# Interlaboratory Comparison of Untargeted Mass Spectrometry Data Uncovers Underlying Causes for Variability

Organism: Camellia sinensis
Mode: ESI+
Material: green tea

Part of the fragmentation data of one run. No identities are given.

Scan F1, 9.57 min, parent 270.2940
Peak m/z   Abund
57.070     512
71.086     1862
158.155    9999
159.159    770

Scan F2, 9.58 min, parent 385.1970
Peak m/z   Abund
97.103     2793
105.069    1690
109.106    2654
135.120    1694
157.096    1927
177.167    1550
247.241    9999
297.277    2178
301.180    1704
324.324    8738
325.326    2883
326.963    1578
343.134    1601
344.132    2093
344.284    1663
347.263    1988
366.331    2269
368.383    1699

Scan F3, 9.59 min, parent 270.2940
Peak m/z   Abund
71.085     1559
158.155    9999
159.156    861

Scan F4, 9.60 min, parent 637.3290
Peak m/z   Abund
525.182    1187
581.243    9999
582.245    3411
583.252    713

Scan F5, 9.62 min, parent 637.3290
Peak m/z   Abund
283.264    778
311.290    558
525.188    1507
581.243    9999
582.244    3296
583.245    931
619.253    2233
620.256    702
623.498    463

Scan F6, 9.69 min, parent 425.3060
Peak m/z   Abund
301.141    808
315.120    622
343.131    402
365.193    1333
385.178    9999
386.183    2107
387.180    633

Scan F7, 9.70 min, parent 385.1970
Peak m/z   Abund
81.071     906
95.087     2274
101.060    880
105.070    1899
149.024    9999
164.932    1908
167.034    1764
179.180    871
228.275    1397
283.223    967
324.326    4698
324.365    871
343.130    1338
343.291    880
347.229    1084
367.340    1434
368.390    1355

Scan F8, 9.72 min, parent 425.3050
Peak m/z   Abund
271.203    538
301.140    721
315.122    575
343.132    616
365.193    1616
366.200    405
385.178    9999
386.181    2215
387.175    515

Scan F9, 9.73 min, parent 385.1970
Peak m/z   Abund
81.069     2137
149.026    4278
159.116    1472
164.929    5018
167.032    2502
172.004    1427
273.215    1412
324.329    9999
328.924    1825
343.134    3436
344.142    1485
345.302    1501
347.244    2745
366.346    1791
367.349    1751
371.295    2032

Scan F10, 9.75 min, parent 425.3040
Peak m/z   Abund
271.206    1996
301.143    443
343.129    446
365.194    1414
385.178    9999
386.180    2267
387.179    729

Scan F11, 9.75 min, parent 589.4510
Peak m/z   Abund
505.136    3431
527.121    9999
551.337    3233

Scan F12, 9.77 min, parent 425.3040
Peak m/z   Abund
301.142    506
315.120    475
343.129    553
365.192    2018
385.178    9999
386.181    2135
387.176    860

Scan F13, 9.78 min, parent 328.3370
Peak m/z   Abund
62.060     7846
71.086     559
83.086     508
85.102     596
91.055     1106
95.086     954
97.103     1065
180.903    1118
240.259    968
240.273    1621
267.268    658
268.265    684
291.199    630
310.308    3258
311.296    9999
312.297    2277

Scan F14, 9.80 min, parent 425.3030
Peak m/z   Abund
315.123    429
343.132    526
365.192    1465
383.234    576
385.179    9999
385.233    548
386.183    2898
387.181    707

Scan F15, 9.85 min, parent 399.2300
Peak m/z   Abund
100.077    2170
156.140    9999
199.074    5610
243.073    5591
283.262    3814
296.294    3574
299.162    4586
300.140    4070
357.149    3939

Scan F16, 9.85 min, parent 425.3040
Peak m/z   Abund
301.141    444
343.132    405
365.194    1023
383.237    1367
383.315    800
384.241    1009
385.179    9999
385.237    561
386.184    1999
387.173    571

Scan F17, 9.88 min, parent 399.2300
Peak m/z   Abund
57.069     2849
83.087     1632
101.096    2490
156.139    7573
157.014    2516
180.903    1935
185.077    2090
199.074    9999
243.072    3967
283.264    5256
296.296    6789
299.164    7540
311.298    4496
357.148    5987
358.147    2813
359.146    1862
359.224    1804
361.254    1803

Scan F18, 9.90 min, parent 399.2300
Peak m/z   Abund
57.069     2901
101.093    1883
129.017    3644
156.139    6707
171.137    1332
185.081    1448
199.074    9999
243.075    2244
283.262    8302
284.269    1952
296.296    4808
299.163    5552
311.295    3960
312.301    2296
357.149    6842
358.151    2715
359.216    1680
361.253    1900

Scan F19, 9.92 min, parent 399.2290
Peak m/z   Abund
83.087     2111
101.097    2527
156.139    5110
157.140    1449
164.929    2275
199.074    9999
243.072    1503
283.264    9255
296.296    4955
299.164    5119
311.297    6557
315.161    1882
357.148    8195
358.154    4976
359.152    1718
361.254    3085
367.333    1827
382.403    1545

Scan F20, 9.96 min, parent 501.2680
Peak m/z   Abund
142.949    5094
164.931    3899
281.045    2322
343.129    1955
357.144    2363
385.182    9999
459.220    1390
460.300    1444
460.432    1410
461.310    1687
461.360    7919
461.394    1342
462.309    2003
462.366    3286
463.191    4177
463.334    3362
485.381    1902
487.122    2025

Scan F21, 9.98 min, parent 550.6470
Peak m/z   Abund
133.086    3395
313.182    9999
385.178    5824
509.337    2446
511.351    2089

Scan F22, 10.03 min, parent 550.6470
Peak m/z   Abund
313.184    9999
371.160    2671
385.177    6403
386.180    2727
509.314    6479
509.376    2958
510.318    3071
511.343    2589
511.390    2402

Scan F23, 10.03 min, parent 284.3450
Peak m/z   Abund
164.931    9999
240.236    8098

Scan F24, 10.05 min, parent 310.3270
Peak m/z   Abund
164.931    698
228.232    9999
229.235    1594
270.280    1188

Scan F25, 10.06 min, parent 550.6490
Peak m/z   Abund
239.236    2853
313.183    9999
371.163    4436
385.179    5824
509.323    2326
510.378    2397

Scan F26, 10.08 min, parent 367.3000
Peak m/z   Abund
266.996    4472
268.262    6959
284.295    8288
324.322    3919
326.968    9999

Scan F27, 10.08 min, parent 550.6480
Peak m/z   Abund
313.181    9999
371.163    3665
385.179    5003
511.326    2226
511.384    2402

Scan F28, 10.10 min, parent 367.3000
Peak m/z   Abund
284.295    9999

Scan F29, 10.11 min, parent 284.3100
Peak m/z   Abund
88.076     9999
102.092    6724
116.109    3388

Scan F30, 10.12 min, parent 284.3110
Peak m/z   Abund
88.076     9999
102.092    7005

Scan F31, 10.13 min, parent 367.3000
Peak m/z   Abund
164.931    3478
266.999    4908
268.264    8413
284.297    9694
324.326    9999
326.967    9762
327.078    4555
327.970    2554
355.068    7477

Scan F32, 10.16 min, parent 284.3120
Peak m/z   Abund
88.077     9999
102.092    5474
240.230    8218
268.983    5124

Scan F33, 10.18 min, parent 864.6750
Peak m/z   Abund
782.559    9999

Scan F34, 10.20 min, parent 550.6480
Peak m/z   Abund
133.084    1622
313.180    9999
371.161    1184
385.176    2153
537.440    1174

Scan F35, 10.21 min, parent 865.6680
Peak m/z   Abund
782.561    9999

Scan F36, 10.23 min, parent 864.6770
Peak m/z   Abund
781.512    9999

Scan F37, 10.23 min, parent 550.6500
Peak m/z   Abund
89.059     839
133.087    1066
313.181    9999
314.188    897
385.179    1550
537.436    831

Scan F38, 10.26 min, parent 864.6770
Peak m/z   Abund
393.299    6929
782.558    9999

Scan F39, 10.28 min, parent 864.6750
Peak m/z   Abund
237.153    6614
635.931    7195
778.576    5842
782.561    9999

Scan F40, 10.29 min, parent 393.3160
Peak m/z   Abund
81.073     9135
95.090     5287
109.102    5056
111.117    6260
119.080    9318
123.120    8023
149.022    5693
150.028    8673
172.115    8568
173.125    6282
313.170    5615
352.356    4821
353.285    9999
354.369    7395
377.360    5039

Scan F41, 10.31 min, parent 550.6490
Peak m/z   Abund
313.180    9999
314.183    1216
385.174    884

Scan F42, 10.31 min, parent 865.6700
Peak m/z   Abund
121.907    7132
781.521    5073
782.561    9999

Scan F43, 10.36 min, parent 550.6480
Peak m/z   Abund
89.061     636
133.085    797
263.197    637
313.181    9999
314.183    1103
343.134    431
371.167    452
385.178    1029
511.486    535
535.454    503

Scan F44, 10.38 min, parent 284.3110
Peak m/z   Abund
283.266    77
284.296    9999
284.335    2441

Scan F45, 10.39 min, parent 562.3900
Peak m/z   Abund
282.281    1565
523.342    9999
524.344    3941
525.349    1269

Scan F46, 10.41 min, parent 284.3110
Peak m/z   Abund
240.233    5645
268.981    9999

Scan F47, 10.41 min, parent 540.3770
Peak m/z   Abund
171.806    8845
371.166    9999
503.467    7127

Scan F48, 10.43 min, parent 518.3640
Peak m/z   Abund
281.051    9999

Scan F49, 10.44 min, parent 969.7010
Peak m/z   Abund
969.581    115
969.668    9999
969.759    207

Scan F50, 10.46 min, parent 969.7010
Peak m/z   Abund
969.572    88
969.669    9999
969.758    277

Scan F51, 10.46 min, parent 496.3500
Peak m/z   Abund
371.163    9999
455.313    7165

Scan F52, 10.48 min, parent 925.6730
Peak m/z   Abund
925.547    118
925.644    9999
925.736    311

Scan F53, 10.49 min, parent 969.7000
Peak m/z   Abund
883.623    9999

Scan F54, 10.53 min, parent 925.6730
Peak m/z   Abund
839.596    9999
840.585    3887

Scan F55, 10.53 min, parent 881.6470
Peak m/z   Abund
880.625    56
881.523    93
881.617    9999
881.707    284

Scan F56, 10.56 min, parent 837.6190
Peak m/z   Abund
837.495    98
837.590    9999
837.681    282

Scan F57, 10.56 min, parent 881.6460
Peak m/z   Abund
795.568    9999

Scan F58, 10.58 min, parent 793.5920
Peak m/z   Abund
793.474    109
793.564    9999
793.651    282

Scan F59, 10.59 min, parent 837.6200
Peak m/z   Abund
613.475    9999

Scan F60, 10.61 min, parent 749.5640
Peak m/z   Abund
749.457    100
749.539    9999
749.622    301

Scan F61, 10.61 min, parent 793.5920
Peak m/z   Abund
793.471    76
793.564    9999
793.650    206

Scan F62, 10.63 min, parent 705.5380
Peak m/z   Abund
705.132    109
705.434    88
705.512    9999
705.593    322

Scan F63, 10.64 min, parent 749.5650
Peak m/z   Abund
748.571    52
749.468    101
749.538    9999
749.620    269

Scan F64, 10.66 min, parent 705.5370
Peak m/z   Abund
607.389    9222
663.451    9999

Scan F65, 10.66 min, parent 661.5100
Peak m/z   Abund
551.328    6262
607.388    9999

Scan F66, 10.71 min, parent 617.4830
Peak m/z   Abund
616.439    62
617.394    61
617.460    9999
617.534    286

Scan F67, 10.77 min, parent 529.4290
Peak m/z   Abund
105.001    5143
345.211    3364
487.231    9999
488.237    3956
491.410    4566

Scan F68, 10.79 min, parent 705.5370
Peak m/z   Abund
205.153    3198
214.948    2585
551.323    7140
552.328    3070
579.357    4764
607.389    9999
608.395    5702
663.452    9731
664.454    4067
665.452    2098

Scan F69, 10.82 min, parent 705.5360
Peak m/z   Abund
283.260    2022
495.265    1726
551.316    2898
551.338    2947
552.332    2940
579.359    5809
607.390    7413
608.392    5122
663.453    9999
664.455    5858

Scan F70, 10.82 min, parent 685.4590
Peak m/z   Abund
89.060     849
147.067    649
221.085    3933
222.083    1109
223.076    811
281.052    1052
295.107    948
341.017    3918
342.018    2418
343.016    1690
355.069    5534
356.072    3177
357.067    1932
429.089    9999
430.089    9628
431.086    5923
432.088    1891
666.645    1098

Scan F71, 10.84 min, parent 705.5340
Peak m/z   Abund
495.266    1862
551.327    5680
552.329    3591
579.358    4858
580.360    1581
607.393    8402
608.392    7372
663.452    9999
664.457    5396
673.482    1889

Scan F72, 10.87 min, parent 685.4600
Peak m/z   Abund
207.032    632
221.086    3540
222.085    1078
281.051    1279
295.105    1110
296.102    782
341.020    4692
342.017    2766
343.013    1354
355.069    5644
356.070    2484
357.069    2588
429.090    9999
430.089    8769
431.087    6313
432.086    2251
433.087    633
666.637    668

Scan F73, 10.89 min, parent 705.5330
Peak m/z   Abund
266.161    1193
348.070    990
495.256    1193
496.270    1135
551.328    4635
552.336    1279
553.334    1134
579.361    2346
580.361    997
607.391    6917
608.385    2544
608.411    1124
663.450    9999
664.457    3975

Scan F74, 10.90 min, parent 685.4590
Peak m/z   Abund
89.059     874
133.086    991
221.086    3415
222.083    1150
281.052    1369
282.053    963
295.102    1404
341.018    5070
342.018    3282
343.017    1834
355.071    5312
356.071    3143
357.067    2103
358.067    801
429.089    9999
430.091    8919
431.087    6310
432.086    1561
